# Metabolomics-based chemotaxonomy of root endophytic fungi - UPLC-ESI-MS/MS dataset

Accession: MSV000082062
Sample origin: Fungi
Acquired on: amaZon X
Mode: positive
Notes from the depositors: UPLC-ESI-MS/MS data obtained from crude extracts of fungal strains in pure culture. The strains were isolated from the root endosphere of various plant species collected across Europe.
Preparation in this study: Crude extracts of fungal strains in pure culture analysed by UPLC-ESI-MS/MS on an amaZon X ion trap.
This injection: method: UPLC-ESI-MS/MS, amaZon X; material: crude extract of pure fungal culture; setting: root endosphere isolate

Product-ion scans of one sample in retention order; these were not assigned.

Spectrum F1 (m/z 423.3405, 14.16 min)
406.330 19
405.307 80
404.348 25
403.335 63
351.242 32
325.244 30
311.252 57
309.257 57
307.250 81
298.184 19
297.219 100
295.202 16
269.204 21
267.204 32

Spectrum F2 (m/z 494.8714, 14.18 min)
479.316 38
478.368 12
478.079 12
477.333 30
477.089 13
476.289 15
475.348 14
453.287 16
449.251 26
435.335 29
433.331 38
283.121 49
270.299 100
209.149 12

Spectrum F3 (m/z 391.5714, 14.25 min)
375.238 13
373.270 22
321.221 29
281.153 28
279.093 33
268.117 11
267.187 33
265.142 12
260.753 14
251.069 14
195.051 11
177.154 18
167.023 21
149.033 100

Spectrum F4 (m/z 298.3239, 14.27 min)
279.211 56
278.175 19
256.898 19
253.086 19
239.084 23
236.883 15
213.209 20
199.178 14
197.068 21
195.085 27
183.049 55
169.070 27
157.112 100
133.103 21

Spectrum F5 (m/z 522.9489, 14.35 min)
507.349 2
504.301 2
299.355 19
298.366 100
271.292 10
270.338 79

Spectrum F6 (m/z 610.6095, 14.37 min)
593.376 2
535.342 3
371.084 2
357.028 10
356.017 27
355.032 100
285.981 3
284.966 8
270.946 2
269.974 3
268.962 14

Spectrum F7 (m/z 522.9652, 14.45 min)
507.266 14
506.355 8
505.359 23
504.215 5
477.305 17
471.331 7
461.231 7
447.367 8
421.259 8
325.203 6
299.368 32
271.326 15
270.331 100
268.273 6

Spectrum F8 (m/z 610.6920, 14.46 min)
593.371 7
370.987 3
357.041 12
356.037 35
355.031 100
343.347 3
284.978 10
270.920 2
269.929 3
268.942 15

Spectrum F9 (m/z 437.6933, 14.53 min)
421.325 37
420.337 18
419.360 100
353.247 12
313.187 9
311.209 11
297.260 21
285.188 13
283.236 39
271.205 10
243.200 16
239.136 16
229.182 16
163.152 18

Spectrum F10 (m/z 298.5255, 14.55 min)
279.085 68
270.147 58
269.117 55
263.241 58
253.268 100
252.897 52
238.115 39
236.806 40
198.898 60
183.147 52
170.990 58
157.048 70
133.128 44
109.126 64

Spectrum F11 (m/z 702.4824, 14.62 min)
667.615 6
446.054 11
445.058 33
430.026 35
429.037 100
372.103 5
371.085 18
358.984 5
356.025 10
355.024 34
297.048 5
284.976 8
268.980 6
223.076 10

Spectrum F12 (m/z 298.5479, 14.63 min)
280.053 23
279.112 38
270.334 75
268.209 40
264.178 54
263.209 26
254.258 32
209.241 64
203.116 33
199.022 100
157.052 40
149.054 44
137.073 38
100.084 23

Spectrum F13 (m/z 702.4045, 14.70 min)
666.504 6
503.209 5
446.087 6
445.072 40
430.052 33
429.046 100
372.012 5
371.090 17
356.042 12
355.025 41
284.966 5
268.901 9
226.945 4
223.051 9

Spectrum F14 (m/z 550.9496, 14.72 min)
535.381 37
341.285 2
299.319 19
298.348 100
296.350 4

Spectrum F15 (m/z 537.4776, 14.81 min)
527.766 3
521.347 8
519.320 7
518.195 4
493.309 3
492.413 13
491.329 25
467.290 4
284.314 3
256.168 16
255.143 100
239.143 4
213.102 10
197.118 14

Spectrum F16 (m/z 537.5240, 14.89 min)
520.415 8
519.238 9
518.316 5
517.408 5
509.387 4
503.293 4
492.411 8
491.289 14
479.396 4
475.317 4
256.181 11
255.118 100
213.054 10
197.150 11

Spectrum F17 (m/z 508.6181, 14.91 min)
493.277 12
492.366 31
491.389 100
490.376 4
463.316 2
283.179 4

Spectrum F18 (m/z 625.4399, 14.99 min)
608.306 16
607.342 46
607.019 22
606.523 11
588.442 4
507.352 4
506.343 30
505.323 100
359.259 6
357.140 16
341.370 4
340.422 7
311.380 6
299.122 11

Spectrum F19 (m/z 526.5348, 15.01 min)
510.377 26
509.300 100
508.357 16
507.546 4
507.340 10
492.364 4
491.241 4
453.366 4
328.192 12
327.198 94
309.122 4
283.213 4
255.150 13
177.072 5

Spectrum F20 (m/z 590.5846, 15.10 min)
574.270 20
573.318 70
572.612 13
571.458 6
570.461 5
324.296 23
323.326 100
283.283 2

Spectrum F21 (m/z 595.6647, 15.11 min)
585.327 2
579.370 3
578.283 4
577.354 4
339.263 2
314.198 12
313.183 100
311.249 2
271.108 16
256.185 5
255.132 32
213.093 4

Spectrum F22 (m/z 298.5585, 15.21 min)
281.148 16
280.270 100
261.201 13
248.147 11
240.150 16
238.081 16
223.077 17
210.084 21
188.053 11
183.095 28
177.084 11
170.147 15
156.867 17
121.049 15

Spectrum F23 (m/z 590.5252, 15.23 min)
574.268 21
573.334 85
572.515 5
572.299 9
439.145 2
377.343 2
363.376 2
335.106 2
324.295 24
323.302 100
283.279 3
255.246 4

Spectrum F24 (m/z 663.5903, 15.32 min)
608.266 29
607.327 100
553.296 5
552.277 37
551.342 85
497.346 2
496.288 18
495.291 32
490.366 5
489.392 22
405.255 10

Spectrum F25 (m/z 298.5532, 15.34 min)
281.210 57
280.247 58
279.235 100
278.973 20
267.178 20
264.179 66
263.121 47
262.241 26
245.023 78
215.179 34
203.147 57
195.084 39
159.053 22
132.960 24

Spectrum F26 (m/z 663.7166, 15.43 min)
608.302 27
607.312 100
553.325 7
552.292 36
551.317 87
497.278 5
496.285 17
495.283 28

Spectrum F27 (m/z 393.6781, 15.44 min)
336.199 6
335.283 13
323.205 5
309.217 6
291.165 6
283.259 6
269.159 33
268.151 100
267.140 21
253.202 6
251.172 7
227.148 5
211.168 10
199.125 12

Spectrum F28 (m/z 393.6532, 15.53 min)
377.242 35
375.275 14
335.228 11
323.256 10
309.175 12
291.234 7
269.177 43
268.151 100
267.161 27
251.229 9
211.163 8
199.133 9
195.140 12
173.123 9

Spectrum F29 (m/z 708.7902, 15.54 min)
664.344 45
663.412 100
609.361 2
608.342 17
607.365 38
552.295 5
551.317 4

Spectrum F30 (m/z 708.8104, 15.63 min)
664.399 41
663.421 100
608.363 21
607.338 34
552.320 6
551.356 5
519.344 2
409.270 3
323.348 2

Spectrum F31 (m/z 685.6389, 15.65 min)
669.445 20
668.370 28
667.190 11
665.443 9
640.304 9
598.271 10
515.362 100
489.369 62
431.229 72
430.024 14
429.056 68
410.264 30
409.135 22
354.994 10

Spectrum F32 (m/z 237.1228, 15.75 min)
203.080 2
195.026 16
177.973 2
177.035 5
149.977 10
118.051 100
108.014 4

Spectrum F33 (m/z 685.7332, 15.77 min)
675.762 11
668.446 25
667.486 32
647.311 10
515.351 14
489.350 14
459.297 15
431.015 11
430.082 22
429.108 100
387.196 16
371.242 27
355.025 14
307.238 11

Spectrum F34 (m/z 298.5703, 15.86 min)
281.090 100
270.303 28
268.178 30
264.959 17
263.209 60
253.115 17
240.272 16
238.116 24
237.085 19
219.131 16
215.241 19
197.093 34
158.116 26
133.062 39

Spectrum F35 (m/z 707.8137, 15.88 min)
690.361 16
689.284 76
688.408 12
664.431 15
663.363 100
640.430 16
639.443 34
607.358 58
551.334 11
381.314 14
363.324 16
324.283 26
323.329 89
233.126 13

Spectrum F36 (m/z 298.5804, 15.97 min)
280.151 64
279.244 100
278.116 33
270.147 38
268.310 94
263.079 68
252.890 34
251.244 67
242.153 33
240.189 42
238.210 51
199.084 38
187.053 32
177.172 39

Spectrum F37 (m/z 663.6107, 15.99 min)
652.651 3
608.338 32
607.322 100
552.298 39
551.307 96
543.395 3
496.249 14
495.266 29

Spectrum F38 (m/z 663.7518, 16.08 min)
609.298 3
608.345 32
607.335 100
553.340 4
552.279 32
551.267 70
543.363 5
497.283 4
496.234 15
495.219 28
297.317 6

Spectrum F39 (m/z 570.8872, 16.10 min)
555.299 16
554.375 44
553.371 83
552.412 10
415.140 7
372.125 13
371.174 100
327.163 9
323.225 16
315.100 7
309.258 12
283.260 9
257.163 8
221.145 8

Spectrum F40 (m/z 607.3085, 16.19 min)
605.333 48
591.291 78
590.184 42
589.312 55
580.381 43
569.451 34
551.176 36
545.359 34
517.424 37
495.227 67
489.366 49
487.341 87
377.317 100
349.244 33

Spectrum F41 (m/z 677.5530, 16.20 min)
668.367 48
665.507 100
661.328 67
660.400 45
659.450 72
658.459 66
657.460 57
644.227 57
627.321 48
602.455 44
601.417 51
395.322 45
283.291 98
233.112 65

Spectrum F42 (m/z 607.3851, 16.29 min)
605.344 54
591.291 79
589.323 100
588.331 29
573.414 40
552.194 45
551.314 29
547.214 29
545.294 39
495.260 30
489.358 53
487.362 85
405.215 28
255.182 29

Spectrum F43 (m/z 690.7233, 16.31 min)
672.266 7
671.387 14
623.272 5
571.298 6
519.351 6
518.392 39
517.380 100
503.228 7
406.275 11
405.228 33
324.304 11
323.336 39
297.304 6
234.025 5

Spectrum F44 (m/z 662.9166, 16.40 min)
651.081 6
608.345 16
607.344 100
580.389 5
552.293 31
551.270 87
543.353 6
496.302 25
495.271 52
407.204 7
406.898 5
395.203 6
283.265 14
233.119 9

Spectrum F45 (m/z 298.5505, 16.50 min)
283.303 17
281.168 26
280.848 33
279.211 79
253.053 19
252.053 35
245.146 25
241.104 35
194.959 30
194.116 35
184.865 18
149.114 100
133.030 41
100.062 27

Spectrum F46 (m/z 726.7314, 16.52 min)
682.397 36
681.378 100
664.344 2
663.381 7
561.333 12
547.343 4
545.382 3
543.341 9
425.320 3
413.289 5
411.263 3
233.089 3

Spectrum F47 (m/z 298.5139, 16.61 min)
281.241 53
268.280 44
255.289 40
254.300 77
253.159 100
252.053 35
238.091 27
189.210 30
186.147 34
177.178 26
170.147 28
121.115 27
109.115 33
101.116 34

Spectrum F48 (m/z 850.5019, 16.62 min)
815.781 8
815.141 8
814.404 5
813.679 3
504.090 4
503.035 9
502.726 5
445.068 9
429.061 14
371.068 4
356.060 13
355.037 100
284.946 5
268.939 8

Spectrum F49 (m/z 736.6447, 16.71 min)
575.479 11
574.462 29
558.516 16
557.515 19
556.533 58
539.512 38
538.506 100
510.618 8
394.333 6
376.387 5
280.331 11
277.296 5
276.291 18
259.223 7

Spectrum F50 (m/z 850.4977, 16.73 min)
815.745 4
815.285 7
814.786 15
577.512 5
503.022 5
445.028 6
429.972 4
429.025 19
371.003 7
355.995 21
355.013 100
299.037 4
284.952 7
268.952 13

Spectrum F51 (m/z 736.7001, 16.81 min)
718.588 8
574.456 25
559.590 8
558.595 20
557.468 18
556.475 53
539.450 31
538.481 100
510.541 9
456.335 12
394.368 12
280.321 9
276.283 21
259.264 9

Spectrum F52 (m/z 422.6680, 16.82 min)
407.308 5
406.365 3
405.327 11
377.257 4
351.233 9
350.295 8
338.255 7
337.241 29
336.251 100
322.251 7
239.150 6
162.124 3
148.125 12
134.092 8

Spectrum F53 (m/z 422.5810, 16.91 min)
406.354 5
405.296 20
377.307 7
365.298 4
351.252 6
350.258 10
338.261 4
337.273 27
336.284 100
323.282 4
322.251 8
195.102 3
148.136 12
134.144 7

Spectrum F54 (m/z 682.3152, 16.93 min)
674.392 51
672.439 77
663.319 74
658.310 61
657.386 56
597.364 54
542.179 50
540.759 53
531.798 50
493.417 53
465.211 79
425.250 89
291.203 53
233.147 100

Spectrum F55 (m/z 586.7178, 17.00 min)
532.336 3
531.335 24
530.356 100
476.348 7
475.298 28
474.325 59
371.195 2

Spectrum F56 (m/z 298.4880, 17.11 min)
280.265 84
279.105 45
270.282 100
263.090 45
254.260 68
253.067 30
239.006 71
198.176 29
167.056 30
141.991 37
129.147 54
125.053 27
122.897 74
100.084 28

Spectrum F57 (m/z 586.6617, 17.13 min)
570.311 5
569.264 8
568.171 8
567.404 5
541.252 5
532.373 6
531.338 30
530.338 100
476.284 8
475.292 26
474.288 67
371.205 8
283.286 14
281.245 18

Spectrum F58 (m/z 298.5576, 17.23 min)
282.218 42
281.023 58
279.194 100
268.334 57
262.959 22
254.155 25
252.780 34
235.017 56
191.022 33
186.907 35
164.053 29
149.053 46
117.022 32
110.053 19

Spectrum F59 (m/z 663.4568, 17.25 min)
652.833 3
608.316 29
607.313 100
552.271 34
551.286 89
549.234 3
543.322 7
496.237 18
495.252 33
283.284 3

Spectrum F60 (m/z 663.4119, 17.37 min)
608.303 34
607.317 97
552.280 31
551.327 100
544.398 2
543.346 4
496.268 19
495.294 33

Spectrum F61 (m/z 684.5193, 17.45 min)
666.678 5
431.031 9
430.053 21
429.035 100
359.988 4
358.960 4
355.999 5
355.040 18
324.981 3
284.942 3
268.976 5

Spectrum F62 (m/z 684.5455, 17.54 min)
666.717 6
431.039 10
430.061 28
429.073 100
393.403 4
361.005 3
360.084 4
358.946 8
357.072 4
356.076 4
355.043 28
324.949 5
285.014 3
268.919 7

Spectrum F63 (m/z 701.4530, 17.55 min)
683.412 100
682.557 58
674.437 64
588.401 36
482.129 46
475.361 45
445.081 50
386.025 31
371.180 40
355.060 64
349.152 41
298.220 30
291.146 45
233.096 41

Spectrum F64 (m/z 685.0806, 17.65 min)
669.344 3
668.388 5
667.611 4
666.649 11
445.038 3
431.036 8
430.028 29
429.042 100
393.476 3
360.353 4
358.990 6
356.011 9
355.038 17
268.951 6

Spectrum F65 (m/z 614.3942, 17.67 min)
598.353 13
597.337 100
596.442 25
595.415 21
577.425 9
567.267 9
549.293 9
416.213 12
415.210 98
414.724 8
357.020 16
355.986 9
309.331 19
265.078 16

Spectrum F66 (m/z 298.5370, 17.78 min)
286.720 29
283.834 34
281.741 33
280.217 43
279.203 62
255.898 28
252.778 100
250.974 29
239.217 51
229.090 36
195.116 48
191.084 28
186.985 62
133.111 47

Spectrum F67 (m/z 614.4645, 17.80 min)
598.360 19
597.334 88
596.757 7
596.247 10
595.394 10
567.617 9
495.274 17
416.202 15
415.245 100
356.987 9
327.085 10
315.189 7
309.201 14
177.131 7

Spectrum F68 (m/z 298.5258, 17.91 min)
290.147 100
283.248 65
282.242 49
280.905 60
279.022 52
273.703 57
254.825 45
241.296 65
195.194 57
177.107 62
140.068 59
136.147 62
133.054 63
121.047 56

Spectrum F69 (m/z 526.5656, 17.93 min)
511.160 4
510.354 18
510.052 9
509.309 100
508.874 5
508.414 12
507.732 4
504.339 7
484.534 4
421.276 4
328.160 16
327.163 82
315.081 9
283.050 4

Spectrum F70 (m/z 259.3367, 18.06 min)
242.835 3
241.060 3
240.805 10
240.224 3
240.018 18
239.062 3
238.239 5
235.786 19
232.861 5
230.213 14
213.164 3
211.116 4
203.214 6
173.987 100

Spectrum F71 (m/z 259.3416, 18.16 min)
241.940 30
240.210 10
239.935 11
239.100 6
238.157 6
235.825 43
230.150 11
217.859 6
216.830 11
173.956 100
163.147 7
158.118 9
143.081 8
128.967 8

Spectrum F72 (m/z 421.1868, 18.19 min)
405.250 46
404.329 43
403.315 100
401.341 24
388.323 19
387.286 40
333.265 23
324.222 24
323.247 26
307.203 26
295.235 45
293.222 27
277.198 26
265.190 21

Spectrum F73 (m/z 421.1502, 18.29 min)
405.293 56
404.379 26
403.311 100
401.329 24
387.277 52
377.263 27
323.228 32
322.253 25
321.217 26
307.175 40
295.191 51
277.205 31
267.226 23
225.181 23

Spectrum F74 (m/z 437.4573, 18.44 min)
422.231 14
421.324 100
419.258 27
418.137 25
402.751 15
381.189 14
341.155 20
340.208 18
339.150 14
337.218 24
311.147 22
287.177 18
285.212 18
239.138 32

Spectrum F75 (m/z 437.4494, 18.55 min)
421.270 100
420.276 23
419.289 94
417.273 19
402.293 23
401.277 16
397.070 20
391.213 22
385.302 16
381.320 22
340.196 19
317.139 25
313.205 22
311.120 28

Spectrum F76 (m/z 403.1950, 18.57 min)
388.303 17
387.291 100
361.259 9
347.255 10
333.288 27
304.278 9
303.186 25
291.209 12
279.149 9
277.149 9
276.162 9
275.155 12
265.150 10
261.176 10

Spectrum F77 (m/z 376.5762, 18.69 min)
361.183 9
296.260 10
253.164 10
252.152 13
251.138 100
250.134 13
249.143 9
235.172 8
226.149 8
197.124 9
195.071 9
171.094 8
159.113 11
157.126 14

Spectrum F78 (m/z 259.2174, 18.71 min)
239.945 20
239.119 22
235.850 98
234.833 10
230.964 11
221.067 11
217.959 13
216.994 15
215.097 12
213.959 15
213.125 30
173.948 100
159.116 16
143.108 24

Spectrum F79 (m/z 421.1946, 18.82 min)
405.281 58
404.336 32
403.325 100
388.281 27
387.290 53
377.325 37
323.248 28
322.223 27
321.249 25
308.168 35
307.222 43
295.177 32
293.166 34
277.161 39

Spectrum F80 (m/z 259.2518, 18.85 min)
248.779 11
241.880 12
241.151 10
239.098 20
236.887 11
235.801 49
231.929 11
230.858 15
221.116 11
216.920 12
212.885 13
211.084 9
173.985 100
158.968 14

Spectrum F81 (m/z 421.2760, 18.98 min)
405.270 77
404.277 26
403.310 100
388.242 31
387.277 70
334.234 29
322.219 25
309.198 21
307.252 32
295.160 47
293.184 27
277.169 35
263.155 22
183.130 22

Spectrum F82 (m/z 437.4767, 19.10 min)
421.292 24
419.287 100
401.286 68
381.279 64
363.240 27
339.219 26
313.174 52
311.214 35
307.251 32
299.186 40
277.205 31
275.137 24
267.263 28
259.106 25

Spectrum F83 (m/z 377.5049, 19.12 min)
293.181 48
253.143 50
252.191 26
251.116 87
225.143 21
211.143 21
197.106 49
195.104 24
185.135 29
183.139 32
171.105 100
159.119 88
157.113 59
143.076 19

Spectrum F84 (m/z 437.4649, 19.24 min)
419.327 100
403.318 19
401.202 40
367.275 27
353.203 20
341.255 19
327.273 23
313.176 63
311.293 27
307.255 39
305.242 19
299.195 51
209.188 24
157.178 23

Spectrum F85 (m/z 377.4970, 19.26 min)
307.139 24
297.022 15
266.212 19
253.083 37
252.236 43
251.117 96
239.154 15
227.126 21
197.053 59
171.042 47
159.082 100
157.067 22
156.061 18
129.104 36

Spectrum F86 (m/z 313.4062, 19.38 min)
296.184 34
294.178 58
257.276 100
255.055 38
239.251 55
237.147 35
201.168 41
166.928 35
164.983 44
152.178 42
137.182 51
109.066 45
108.084 56
103.105 64

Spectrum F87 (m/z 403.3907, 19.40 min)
387.333 42
347.177 26
334.242 24
333.197 53
319.195 33
308.188 31
307.227 45
305.222 38
279.173 47
278.184 46
277.154 100
267.226 24
253.171 35
221.095 24
